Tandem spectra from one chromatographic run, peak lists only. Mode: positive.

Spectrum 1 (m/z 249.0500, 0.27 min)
101.008 = 6, 119.019 = 12, 129.003 = 61, 130.004 = 9, 131.019 = 9
143.019 = 45, 144.020 = 7, 147.014 = 100, 148.015 = 16, 153.003 = 6
155.019 = 46, 156.020 = 8, 159.014 = 32, 160.015 = 5, 161.030 = 26
171.014 = 16, 173.030 = 44, 174.031 = 8, 177.024 = 21, 183.014 = 6
185.030 = 9, 189.024 = 54, 190.026 = 11, 191.040 = 5, 207.035 = 5
219.035 = 5, 221.051 = 13, 231.035 = 6

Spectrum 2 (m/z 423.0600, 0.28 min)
80.948 = 62, 143.019 = 3, 144.021 = 3, 145.016 = 6, 157.016 = 3
163.026 = 3, 165.001 = 5, 174.031 = 4, 175.027 = 5, 177.001 = 4
185.042 = 11, 203.054 = 20, 204.041 = 8, 205.038 = 9, 235.048 = 3
242.016 = 4, 243.012 = 5, 244.079 = 4, 260.027 = 4, 261.023 = 4
263.061 = 3, 264.063 = 10, 265.059 = 11, 266.063 = 3, 267.046 = 4
303.009 = 4, 365.106 = 100, 366.109 = 15

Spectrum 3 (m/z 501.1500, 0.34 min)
85.029 = 5, 94.047 = 5, 94.856 = 5, 97.028 = 7, 159.028 = 94
160.031 = 6, 185.042 = 7, 203.052 = 11, 219.035 = 7, 265.059 = 8
293.055 = 9, 365.106 = 100

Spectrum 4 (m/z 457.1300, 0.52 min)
74.097 = 3, 120.944 = 2, 140.068 = 100, 141.072 = 4, 241.105 = 5
457.128 = 68

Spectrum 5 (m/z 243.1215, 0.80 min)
59.050 = 4, 70.065 = 10, 71.049 = 3, 79.054 = 2, 83.049 = 2
87.044 = 2, 95.049 = 7, 97.065 = 3, 99.044 = 7, 109.065 = 6
112.087 = 12, 123.080 = 4, 125.060 = 2, 126.055 = 100, 137.059 = 5
149.096 = 2, 153.091 = 2, 161.096 = 2, 165.055 = 2, 165.090 = 4
179.070 = 8, 179.107 = 6, 203.023 = 5, 207.101 = 3, 207.138 = 2
221.033 = 4, 225.111 = 5, 243.121 = 13

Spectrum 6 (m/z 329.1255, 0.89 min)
56.965 = 4, 68.014 = 2, 107.085 = 3, 125.096 = 9, 140.068 = 8
143.038 = 2, 143.107 = 2, 161.049 = 14, 167.033 = 2, 169.017 = 9
187.028 = 100, 188.031 = 4, 199.064 = 29, 205.039 = 91, 205.081 = 9
206.042 = 7, 217.075 = 30, 304.838 = 2, 311.116 = 67, 311.151 = 3
312.119 = 10, 329.125 = 56

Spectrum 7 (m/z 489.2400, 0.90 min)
56.965 = 1, 69.977 = 1, 140.068 = 18, 169.018 = 2, 187.028 = 28
199.064 = 9, 205.038 = 27, 207.996 = 2, 217.075 = 9, 311.116 = 42
312.118 = 6, 329.127 = 100, 330.130 = 13, 414.186 = 2

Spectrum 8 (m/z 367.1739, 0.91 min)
59.050 = 1, 83.049 = 3, 87.044 = 1, 140.068 = 11, 183.099 = 100
184.102 = 8, 207.063 = 19, 208.067 = 2, 349.071 = 1

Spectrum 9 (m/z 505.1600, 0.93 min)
67.884 = 5, 131.885 = 6, 133.868 = 6, 140.068 = 100, 175.036 = 13
233.842 = 6, 273.097 = 6, 311.119 = 8, 327.090 = 8, 416.722 = 6

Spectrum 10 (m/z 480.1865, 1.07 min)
71.014 = 2, 77.937 = 2, 123.044 = 5, 139.039 = 3, 147.044 = 3
151.039 = 29, 151.076 = 4, 152.042 = 3, 160.062 = 2, 165.054 = 2
193.050 = 4, 303.086 = 100, 304.089 = 17, 374.143 = 2, 409.053 = 2

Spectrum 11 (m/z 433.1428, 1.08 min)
82.978 = 6, 139.830 = 6, 140.068 = 81, 181.049 = 100, 303.087 = 27
433.148 = 44

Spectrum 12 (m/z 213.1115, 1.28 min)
79.055 = 5, 93.070 = 13, 95.049 = 5, 95.086 = 5, 105.070 = 5
107.086 = 31, 109.065 = 13, 111.081 = 6, 121.101 = 8, 123.081 = 12
125.096 = 5, 131.086 = 15, 133.101 = 8, 135.081 = 17, 141.055 = 8
149.096 = 27, 150.064 = 5, 151.076 = 36, 153.091 = 28, 167.034 = 7
167.107 = 6, 169.086 = 73, 170.090 = 6, 177.091 = 28, 195.066 = 6
195.102 = 63, 196.107 = 7, 213.110 = 100

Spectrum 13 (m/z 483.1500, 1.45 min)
57.908 = 2, 106.029 = 4, 124.039 = 12, 137.060 = 19, 140.068 = 34
147.044 = 16, 167.070 = 6, 179.070 = 5, 223.094 = 17, 230.922 = 3
268.081 = 4, 281.135 = 6, 283.115 = 53, 283.151 = 91, 284.154 = 11
303.089 = 19, 321.101 = 100, 322.105 = 21, 339.112 = 82, 340.115 = 14
345.099 = 4, 363.112 = 40, 364.117 = 5, 483.153 = 45

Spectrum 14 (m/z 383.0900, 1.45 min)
81.070 = 2, 87.012 = 2, 140.068 = 20, 181.050 = 3, 183.099 = 3
214.221 = 2, 221.080 = 2, 277.955 = 2, 331.062 = 2, 383.095 = 100

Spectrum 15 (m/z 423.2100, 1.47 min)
123.044 = 15, 139.039 = 22, 140.068 = 5, 147.044 = 3, 151.039 = 1
165.055 = 7, 181.050 = 4, 183.065 = 1, 223.094 = 100, 224.098 = 13
291.086 = 8

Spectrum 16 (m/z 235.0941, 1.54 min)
70.066 = 20, 81.071 = 2, 93.071 = 2, 95.050 = 2, 97.066 = 2
107.086 = 2, 111.080 = 3, 125.096 = 4, 135.081 = 3, 139.076 = 3
151.038 = 2, 153.091 = 6, 157.086 = 5, 167.071 = 90, 171.102 = 2
173.117 = 2, 175.076 = 2, 176.047 = 4, 181.086 = 3, 191.070 = 3
195.088 = 6, 199.096 = 4, 201.112 = 2, 206.081 = 3, 217.039 = 3
220.098 = 4, 221.105 = 3, 235.093 = 100

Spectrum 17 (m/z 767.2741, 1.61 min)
127.050 = 7, 163.075 = 13, 167.070 = 36, 173.929 = 7, 185.081 = 10
195.103 = 14, 213.112 = 100, 214.118 = 8, 235.760 = 6, 318.767 = 7
562.577 = 7, 677.670 = 7

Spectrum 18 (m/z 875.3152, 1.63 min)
53.055 = 3, 110.971 = 3, 115.039 = 5, 185.081 = 34, 227.092 = 4
232.078 = 4, 269.129 = 4, 281.101 = 7, 397.144 = 38, 501.159 = 100
502.165 = 18, 866.660 = 4

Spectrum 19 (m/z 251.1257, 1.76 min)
59.050 = 12, 81.070 = 7, 93.070 = 7, 95.049 = 10, 95.086 = 10
99.044 = 10, 105.070 = 6, 109.065 = 9, 121.065 = 6, 123.081 = 10
125.060 = 7, 131.086 = 6, 135.081 = 6, 145.101 = 8, 159.081 = 6
160.084 = 8, 173.096 = 8, 180.066 = 10, 187.112 = 6, 188.079 = 6
191.108 = 7, 197.117 = 8, 205.122 = 7, 209.079 = 6, 215.107 = 6
215.128 = 6, 233.117 = 11, 251.126 = 100

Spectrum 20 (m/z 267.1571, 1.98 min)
81.070 = 5, 93.070 = 6, 99.044 = 13, 101.060 = 5, 107.086 = 6
109.065 = 7, 121.101 = 7, 123.081 = 7, 131.086 = 7, 135.080 = 5
145.101 = 9, 149.096 = 6, 161.096 = 6, 161.133 = 5, 171.117 = 10
173.096 = 8, 179.107 = 5, 185.133 = 8, 189.128 = 9, 191.107 = 13
203.144 = 8, 209.116 = 8, 213.128 = 5, 221.154 = 7, 231.138 = 17
249.112 = 13, 249.149 = 17, 267.157 = 100

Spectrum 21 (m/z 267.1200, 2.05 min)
93.070 = 3, 99.044 = 11, 107.086 = 3, 109.065 = 4, 127.075 = 4
129.070 = 5, 131.086 = 11, 143.086 = 3, 149.096 = 4, 157.065 = 4
159.081 = 19, 161.096 = 6, 167.107 = 4, 171.080 = 4, 171.117 = 3
173.096 = 3, 187.075 = 17, 188.079 = 3, 189.091 = 8, 189.127 = 4
191.107 = 3, 204.078 = 7, 219.102 = 5, 221.116 = 3, 231.102 = 6
231.138 = 3, 249.112 = 100, 250.116 = 18

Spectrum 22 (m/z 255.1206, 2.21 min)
71.049 = 16, 81.070 = 13, 85.065 = 15, 93.070 = 12, 95.049 = 13
97.065 = 15, 99.044 = 23, 101.060 = 12, 107.086 = 20, 109.065 = 23
111.080 = 12, 113.060 = 12, 125.060 = 17, 125.096 = 17, 133.101 = 13
135.080 = 12, 139.076 = 16, 149.096 = 17, 161.096 = 12, 177.091 = 16
191.107 = 21, 195.102 = 18, 219.102 = 33, 219.138 = 18, 237.112 = 25
237.148 = 19, 239.128 = 22, 255.121 = 100

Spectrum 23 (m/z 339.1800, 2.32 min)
71.049 = 7, 81.070 = 9, 83.049 = 7, 93.070 = 9, 95.049 = 11
95.086 = 10, 97.065 = 9, 99.044 = 17, 107.086 = 10, 109.065 = 14
109.101 = 6, 111.081 = 8, 119.086 = 6, 121.065 = 7, 123.081 = 12
125.060 = 7, 125.096 = 12, 127.075 = 9, 133.101 = 6, 135.081 = 11
137.096 = 6, 139.076 = 7, 149.096 = 8, 151.076 = 9, 153.091 = 14
165.091 = 7, 321.168 = 8, 339.178 = 100

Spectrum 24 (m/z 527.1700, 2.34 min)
69.034 = 1, 81.034 = 3, 85.029 = 1, 95.049 = 1, 99.044 = 1
109.029 = 2, 123.044 = 1, 125.060 = 2, 140.047 = 2, 151.039 = 4
153.055 = 5, 154.063 = 1, 155.070 = 5, 169.049 = 1, 181.050 = 100
182.053 = 10, 185.081 = 12, 186.085 = 1, 199.060 = 7, 275.092 = 1
325.092 = 5, 343.103 = 2, 447.349 = 1

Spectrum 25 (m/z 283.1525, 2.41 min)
81.070 = 8, 93.070 = 10, 95.049 = 8, 95.086 = 14, 97.065 = 7
99.044 = 17, 101.060 = 7, 107.086 = 12, 109.065 = 7, 111.081 = 7
119.086 = 9, 121.101 = 8, 135.117 = 18, 139.076 = 7, 145.101 = 15
163.112 = 28, 171.117 = 9, 173.096 = 7, 181.122 = 7, 191.107 = 10
205.123 = 8, 223.133 = 14, 227.128 = 28, 231.138 = 13, 247.133 = 9
249.149 = 9, 265.143 = 12, 283.152 = 100

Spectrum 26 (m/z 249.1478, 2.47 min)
81.070 = 4, 93.070 = 5, 95.049 = 4, 95.086 = 6, 97.065 = 4
99.044 = 9, 105.070 = 4, 107.049 = 4, 107.086 = 6, 109.065 = 8
119.086 = 6, 121.065 = 5, 121.101 = 6, 123.081 = 12, 131.086 = 5
135.081 = 4, 143.086 = 4, 145.101 = 8, 147.117 = 4, 161.096 = 6
163.112 = 6, 171.117 = 6, 173.096 = 6, 189.091 = 5, 189.128 = 7
191.107 = 9, 231.138 = 10, 249.146 = 100

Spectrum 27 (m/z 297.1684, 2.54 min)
69.034 = 36, 71.049 = 46, 81.070 = 48, 85.065 = 33, 93.070 = 46
95.049 = 43, 95.086 = 48, 99.044 = 78, 107.086 = 51, 109.065 = 90
111.081 = 69, 121.101 = 37, 123.081 = 46, 125.060 = 33, 125.096 = 81
127.075 = 32, 127.112 = 40, 133.101 = 41, 135.081 = 50, 137.096 = 34
153.091 = 39, 175.112 = 41, 181.086 = 54, 261.149 = 42, 263.128 = 36
279.159 = 70, 281.138 = 44, 297.167 = 100

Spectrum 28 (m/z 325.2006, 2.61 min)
71.049 = 52, 81.070 = 33, 85.065 = 32, 93.070 = 39, 95.049 = 42
95.086 = 42, 99.044 = 65, 101.060 = 37, 107.086 = 36, 109.065 = 60
111.081 = 27, 113.060 = 83, 119.086 = 34, 121.101 = 29, 123.080 = 58
125.096 = 36, 133.101 = 33, 135.081 = 36, 137.096 = 35, 141.091 = 27
149.096 = 35, 161.096 = 33, 165.091 = 40, 179.107 = 30, 183.102 = 89
289.179 = 59, 307.190 = 48, 325.198 = 100

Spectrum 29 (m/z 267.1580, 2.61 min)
71.049 = 12, 81.070 = 14, 83.049 = 13, 85.065 = 11, 93.070 = 16
95.049 = 12, 95.086 = 13, 99.044 = 23, 101.060 = 13, 105.070 = 13
107.086 = 18, 109.065 = 18, 119.086 = 16, 121.065 = 12, 121.101 = 20
123.081 = 16, 133.101 = 11, 147.117 = 11, 149.096 = 15, 163.112 = 13
167.107 = 15, 189.128 = 16, 191.107 = 16, 207.138 = 11, 209.117 = 17
231.138 = 19, 249.148 = 28, 267.157 = 100

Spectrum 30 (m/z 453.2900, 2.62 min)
81.070 = 3, 85.065 = 3, 93.070 = 4, 95.049 = 4, 95.086 = 4
97.065 = 3, 99.044 = 4, 99.081 = 2, 107.086 = 4, 109.065 = 5
109.101 = 3, 111.081 = 3, 119.086 = 3, 121.101 = 3, 123.081 = 4
125.060 = 3, 125.096 = 6, 127.075 = 3, 135.081 = 4, 139.076 = 3
149.096 = 3, 153.091 = 3, 163.112 = 3, 165.092 = 4, 167.107 = 3
183.102 = 4, 435.280 = 6, 453.286 = 100

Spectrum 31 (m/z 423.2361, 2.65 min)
71.049 = 7, 81.070 = 8, 83.049 = 6, 85.065 = 7, 93.070 = 9
95.049 = 9, 95.086 = 12, 97.065 = 6, 99.044 = 11, 107.086 = 10
109.065 = 10, 109.101 = 6, 111.081 = 9, 119.086 = 7, 121.102 = 6
123.080 = 11, 125.060 = 6, 125.096 = 14, 133.101 = 6, 135.081 = 9
137.096 = 6, 141.091 = 6, 147.080 = 7, 149.097 = 8, 151.075 = 7
153.091 = 9, 165.091 = 9, 423.239 = 100

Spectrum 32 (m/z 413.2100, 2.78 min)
71.049 = 15, 81.070 = 13, 93.070 = 16, 95.049 = 17, 95.086 = 21
99.044 = 30, 107.086 = 27, 109.065 = 20, 119.086 = 14, 121.101 = 14
123.080 = 20, 125.096 = 32, 127.075 = 17, 127.112 = 17, 135.080 = 16
143.107 = 25, 149.096 = 22, 153.091 = 18, 155.107 = 16, 163.112 = 14
165.091 = 13, 167.107 = 16, 183.102 = 23, 209.117 = 30, 293.174 = 17
351.217 = 27, 377.234 = 13, 413.214 = 100

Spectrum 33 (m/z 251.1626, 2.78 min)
67.055 = 5, 81.070 = 9, 85.065 = 7, 93.070 = 13, 95.049 = 5
95.086 = 9, 99.044 = 11, 105.070 = 8, 107.086 = 8, 109.065 = 8
109.101 = 5, 111.080 = 5, 119.086 = 5, 121.101 = 5, 123.080 = 11
125.096 = 5, 131.086 = 5, 133.101 = 12, 135.081 = 6, 145.101 = 7
147.117 = 8, 151.112 = 6, 175.112 = 7, 191.106 = 5, 205.159 = 4
215.143 = 5, 233.153 = 12, 251.162 = 100

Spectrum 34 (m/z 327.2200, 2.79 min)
67.055 = 44, 71.049 = 49, 81.070 = 80, 83.049 = 70, 93.070 = 71
95.049 = 48, 95.086 = 87, 97.065 = 83, 99.044 = 69, 107.086 = 69
109.065 = 62, 109.101 = 50, 111.080 = 52, 121.101 = 62, 123.080 = 100
125.060 = 78, 125.096 = 80, 127.112 = 52, 139.075 = 50, 139.112 = 47
149.096 = 59, 153.091 = 51, 155.107 = 60, 163.112 = 67, 167.107 = 51
207.102 = 79, 291.195 = 83, 293.175 = 70

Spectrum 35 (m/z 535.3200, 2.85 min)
59.050 = 20, 71.050 = 15, 81.070 = 19, 85.065 = 17, 93.070 = 21
95.049 = 24, 95.086 = 23, 97.065 = 16, 99.044 = 22, 107.086 = 25
109.065 = 26, 109.101 = 23, 121.102 = 19, 123.081 = 28, 125.096 = 41
133.101 = 15, 135.080 = 21, 137.060 = 24, 149.096 = 21, 153.091 = 18
163.112 = 19, 167.107 = 17, 227.129 = 31, 245.138 = 31, 251.126 = 31
319.188 = 29, 419.245 = 31, 535.317 = 100

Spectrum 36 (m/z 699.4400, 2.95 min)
81.070 = 2, 89.060 = 2, 93.070 = 2, 95.049 = 3, 95.086 = 2
99.044 = 2, 107.086 = 4, 109.065 = 4, 109.101 = 2, 111.080 = 2
125.096 = 6, 127.076 = 1, 135.080 = 2, 137.060 = 5, 140.069 = 2
163.112 = 2, 177.054 = 2, 209.117 = 2, 229.075 = 15, 247.086 = 7
261.111 = 2, 333.173 = 7, 351.186 = 9, 353.229 = 7, 369.195 = 100
370.197 = 15, 387.207 = 14, 388.211 = 2

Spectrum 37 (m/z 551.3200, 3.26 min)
71.049 = 30, 81.070 = 42, 93.070 = 46, 95.049 = 37, 95.086 = 52
97.065 = 34, 97.101 = 38, 99.044 = 59, 99.080 = 32, 107.086 = 66
109.065 = 49, 109.101 = 50, 111.081 = 37, 121.101 = 39, 123.042 = 39
123.081 = 59, 125.096 = 82, 135.081 = 40, 139.076 = 33, 143.106 = 33
149.096 = 42, 153.091 = 32, 163.075 = 30, 189.112 = 30, 227.128 = 48
251.125 = 48, 335.183 = 93, 551.321 = 100

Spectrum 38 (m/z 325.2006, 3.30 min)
57.070 = 24, 67.055 = 22, 71.086 = 29, 81.070 = 38, 85.065 = 33
93.070 = 33, 95.086 = 46, 97.101 = 24, 99.044 = 26, 99.081 = 40
107.086 = 37, 109.065 = 34, 109.101 = 33, 119.086 = 27, 121.101 = 24
123.080 = 33, 125.096 = 43, 133.101 = 24, 135.081 = 28, 137.096 = 67
153.091 = 25, 163.076 = 24, 203.107 = 26, 205.123 = 100, 279.157 = 46
289.180 = 80, 307.191 = 55, 325.198 = 80

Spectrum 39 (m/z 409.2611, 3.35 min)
71.050 = 47, 81.070 = 52, 93.070 = 57, 95.049 = 46, 95.086 = 75
97.065 = 40, 99.044 = 100, 99.080 = 45, 107.086 = 82, 109.065 = 61
109.101 = 60, 111.081 = 37, 119.086 = 41, 121.101 = 54, 123.081 = 69
125.060 = 51, 125.096 = 79, 127.112 = 60, 133.101 = 52, 135.081 = 43
137.096 = 38, 149.096 = 44, 151.112 = 41, 153.091 = 44, 155.107 = 40
163.112 = 47, 209.118 = 79, 223.133 = 43

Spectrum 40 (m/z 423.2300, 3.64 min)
57.070 = 8, 67.055 = 9, 69.070 = 8, 81.070 = 15, 83.049 = 9
83.086 = 9, 93.070 = 13, 95.049 = 10, 95.086 = 18, 97.065 = 8
99.044 = 13, 99.080 = 10, 107.086 = 16, 109.065 = 15, 109.101 = 15
111.080 = 9, 119.086 = 10, 121.101 = 9, 123.081 = 11, 125.096 = 13
127.075 = 8, 127.112 = 11, 133.101 = 12, 135.081 = 10, 149.096 = 10
163.111 = 9, 263.162 = 13, 423.231 = 100

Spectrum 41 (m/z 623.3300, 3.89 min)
67.055 = 39, 81.070 = 66, 83.086 = 48, 85.065 = 38, 93.070 = 70
95.049 = 43, 95.086 = 80, 97.101 = 61, 99.044 = 45, 107.085 = 92
109.065 = 51, 109.101 = 73, 111.080 = 47, 119.085 = 42, 121.101 = 51
123.080 = 47, 125.096 = 100, 133.101 = 54, 135.080 = 50, 135.117 = 39
140.068 = 41, 147.117 = 41, 151.112 = 37, 153.091 = 42, 163.112 = 44
209.116 = 39, 227.127 = 52, 623.338 = 98

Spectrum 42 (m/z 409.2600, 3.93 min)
69.070 = 17, 71.086 = 20, 81.070 = 28, 83.086 = 18, 89.060 = 41
93.070 = 24, 95.086 = 36, 99.044 = 18, 99.081 = 20, 107.086 = 28
109.065 = 21, 109.101 = 25, 119.086 = 17, 121.101 = 18, 123.081 = 19
125.096 = 19, 127.112 = 17, 133.086 = 18, 133.101 = 17, 147.117 = 17
151.112 = 17, 156.039 = 43, 169.047 = 34, 195.123 = 25, 269.135 = 17
321.167 = 25, 391.246 = 17, 409.255 = 100

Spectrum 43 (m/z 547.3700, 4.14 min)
57.070 = 4, 67.055 = 3, 69.070 = 4, 79.054 = 2, 81.070 = 4
83.086 = 3, 89.060 = 5, 93.070 = 3, 95.049 = 2, 95.086 = 4
97.101 = 2, 99.081 = 2, 105.034 = 40, 107.086 = 2, 109.101 = 4
113.060 = 4, 125.096 = 4, 127.112 = 2, 133.086 = 2, 149.060 = 76
163.076 = 100, 193.086 = 10, 201.149 = 4, 227.128 = 3, 351.144 = 8
355.248 = 3, 395.278 = 2, 547.367 = 7

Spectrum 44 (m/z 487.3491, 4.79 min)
57.069 = 4, 57.072 = 5, 71.084 = 6, 73.027 = 6, 81.068 = 4
85.099 = 6, 89.057 = 13, 89.064 = 5, 93.068 = 4, 95.047 = 6
95.083 = 8, 109.099 = 5, 121.062 = 14, 121.099 = 4, 133.083 = 11
133.099 = 4, 137.130 = 6, 153.088 = 8, 165.088 = 13, 183.099 = 8
285.185 = 4, 315.180 = 17, 423.326 = 22, 424.330 = 9, 441.336 = 4
447.348 = 4, 469.332 = 100, 470.335 = 35

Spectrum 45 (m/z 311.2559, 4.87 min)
55.055 = 7, 57.070 = 17, 67.055 = 5, 69.070 = 13, 71.050 = 4
71.086 = 13, 73.029 = 4, 79.055 = 4, 81.070 = 14, 83.049 = 6
83.086 = 11, 85.065 = 4, 85.101 = 6, 93.070 = 7, 95.086 = 14
97.101 = 10, 99.081 = 4, 107.086 = 11, 109.101 = 9, 111.117 = 4
121.101 = 8, 123.117 = 4, 125.096 = 6, 135.117 = 7, 139.112 = 4
149.133 = 8, 293.210 = 5, 311.255 = 100

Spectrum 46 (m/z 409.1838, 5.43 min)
55.055 = 4, 57.070 = 44, 58.074 = 2, 59.991 = 20, 81.070 = 1
89.042 = 6, 89.060 = 2, 95.086 = 2, 116.053 = 75, 117.057 = 3
128.144 = 2, 130.069 = 2, 172.116 = 100, 173.119 = 9, 204.088 = 20
205.091 = 2, 391.357 = 1

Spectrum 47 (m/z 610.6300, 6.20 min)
56.903 = 5, 59.050 = 15, 120.906 = 7, 157.993 = 8, 233.950 = 6
281.295 = 37, 282.278 = 91, 299.305 = 11, 309.326 = 33, 310.309 = 100
311.313 = 12, 327.337 = 13, 375.324 = 8, 416.089 = 8, 445.355 = 9
539.055 = 8, 565.568 = 28

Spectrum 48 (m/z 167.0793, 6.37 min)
84.044 = 2, 87.044 = 26, 88.048 = 1, 109.076 = 2, 124.087 = 100
125.072 = 8, 125.082 = 11, 125.090 = 7, 126.066 = 2, 126.076 = 1
137.042 = 1, 150.067 = 4, 167.080 = 30

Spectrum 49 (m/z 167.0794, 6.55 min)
59.061 = 1, 80.948 = 1, 83.061 = 1, 84.044 = 2, 87.044 = 53
88.047 = 2, 109.076 = 4, 120.081 = 1, 121.076 = 2, 124.087 = 100
125.071 = 14, 125.082 = 15, 125.091 = 8, 125.107 = 1, 126.078 = 2
126.086 = 1, 127.087 = 1, 148.087 = 2, 149.071 = 1, 149.082 = 1
150.066 = 2, 167.080 = 38

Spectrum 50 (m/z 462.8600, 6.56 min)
50.065 = 3, 68.050 = 3, 80.870 = 3, 84.876 = 4, 90.977 = 100
117.886 = 4, 158.964 = 55, 190.773 = 4, 226.952 = 29, 311.367 = 5

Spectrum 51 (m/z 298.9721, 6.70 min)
87.044 = 5, 89.060 = 2, 90.977 = 17, 133.086 = 3, 135.003 = 17
162.015 = 3, 162.998 = 100, 164.003 = 2, 184.890 = 11, 186.880 = 3
230.986 = 3, 265.217 = 3, 283.174 = 3

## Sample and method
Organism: Homo sapiens
MS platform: Q Exactive
Time: day 6
Extract: ethanol-water (9:1)
Method: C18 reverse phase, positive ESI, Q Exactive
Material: oral cavity swab
Keywords: SEED, untargeted metabolomics, fecal
